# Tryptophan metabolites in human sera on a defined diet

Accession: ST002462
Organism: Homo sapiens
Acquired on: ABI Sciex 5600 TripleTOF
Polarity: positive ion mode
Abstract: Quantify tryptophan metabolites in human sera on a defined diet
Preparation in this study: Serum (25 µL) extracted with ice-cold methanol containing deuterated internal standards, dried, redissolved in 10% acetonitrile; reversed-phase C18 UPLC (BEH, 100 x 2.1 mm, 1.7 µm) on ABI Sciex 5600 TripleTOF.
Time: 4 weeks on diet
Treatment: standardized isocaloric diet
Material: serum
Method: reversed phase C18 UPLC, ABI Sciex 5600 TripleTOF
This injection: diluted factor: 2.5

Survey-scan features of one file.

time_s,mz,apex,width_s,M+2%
566,330.300,3.4e2,18,-
566,302.175,3.2e2,16,-
566,325.199,3.0e2,28,-
566,485.389,2.9e2,14,-
566,293.224,2.9e2,32,-
566,213.133,2.8e2,12,-
566,191.126,2.8e2,16,-
566,159.978,2.7e2,32,-
566,90.514,2.4e2,18,-
566,297.198,2.2e2,14,-
566,234.114,2.2e2,39,-
566,383.338,2.2e2,14,-
566,125.072,1.9e2,14,-
566,225.282,1.9e2,14,-
566,239.262,1.9e2,16,-
566,221.177,1.8e2,23,-
566,185.112,1.8e2,16,-
566,196.156,1.7e2,14,-
566,290.247,1.7e2,9,-
566,299.178,1.7e2,25,-
566,122.974,1.7e2,32,-
566,126.066,1.6e2,12,-
566,367.342,1.6e2,14,-
566,353.357,1.6e2,30,-
566,91.061,1.6e2,25,-
566,110.970,1.5e2,18,-
566,252.130,1.5e2,7,-
566,305.191,1.5e2,30,-
566,150.142,1.5e2,30,-
566,128.981,1.4e2,44,-
566,171.097,1.4e2,14,-
566,141.105,1.4e2,18,-
566,107.094,1.3e2,9,-
566,170.111,1.3e2,18,-
566,393.339,1.3e2,16,-
566,135.092,1.2e2,14,-
566,113.044,1.2e2,21,-
566,166.105,1.1e2,7,-
566,155.096,1.1e2,30,-
566,151.090,1.1e2,9,-
566,175.130,1.1e2,21,-
566,172.008,1.0e2,28,-
566,227.151,1.0e2,34,-
566,140.999,8.7e1,16,-
566,101.068,8.5e1,21,-
566,116.080,8.1e1,21,-
566,326.268,8.0e1,21,-
568,294.275,4.9e2,21,-
568,145.943,4.1e2,28,-
568,271.236,3.3e2,9,-
568,55.012,2.8e2,30,-
568,128.962,2.8e2,28,-
568,270.236,2.6e2,18,-
568,97.961,1.6e2,16,-
568,165.107,1.5e2,28,-
568,218.132,1.1e2,18,-
568,382.260,8.7e1,21,-
570,171.118,5.2e2,25,-
570,253.134,3.6e2,9,-
570,194.140,3.4e2,12,-
570,236.191,3.1e2,32,-
570,221.140,2.8e2,18,-
570,181.104,2.6e2,14,-
570,133.112,2.4e2,9,-
570,208.965,2.3e2,69,-
570,178.142,1.6e2,14,-
570,177.144,1.5e2,21,-
570,186.240,1.4e2,21,-
570,102.964,1.3e2,11,-
570,144.079,1.3e2,39,-
570,172.995,1.3e2,44,-
570,132.077,1.2e2,64,-
570,179.089,1.1e2,14,-
570,100.084,1.1e2,16,-
570,225.983,9.9e1,23,-
573,210.171,2.8e2,18,-
573,97.974,2.4e2,28,-
573,197.172,1.7e2,11,-
573,249.138,1.6e2,37,-
573,274.122,1.1e2,30,-
573,140.106,1.1e2,21,-
575,115.974,5.6e2,25,-
575,351.275,5.2e2,18,-
575,413.314,5.0e2,11,-
575,219.197,3.8e2,46,-
575,197.137,3.7e2,7,-
575,348.254,2.5e2,18,-
575,153.142,2.2e2,18,-
575,110.069,2.1e2,25,-
575,156.980,2.0e2,28,-
575,295.276,2.0e2,14,-
575,193.106,1.9e2,18,-
575,305.170,1.7e2,18,-
575,188.074,1.6e2,32,-
575,123.063,1.4e2,30,-
575,90.953,5.5e1,11,-
577,253.168,6.3e2,14,-
577,53.017,2.8e2,23,-
577,109.110,1.9e2,25,-
577,371.357,1.5e2,18,-
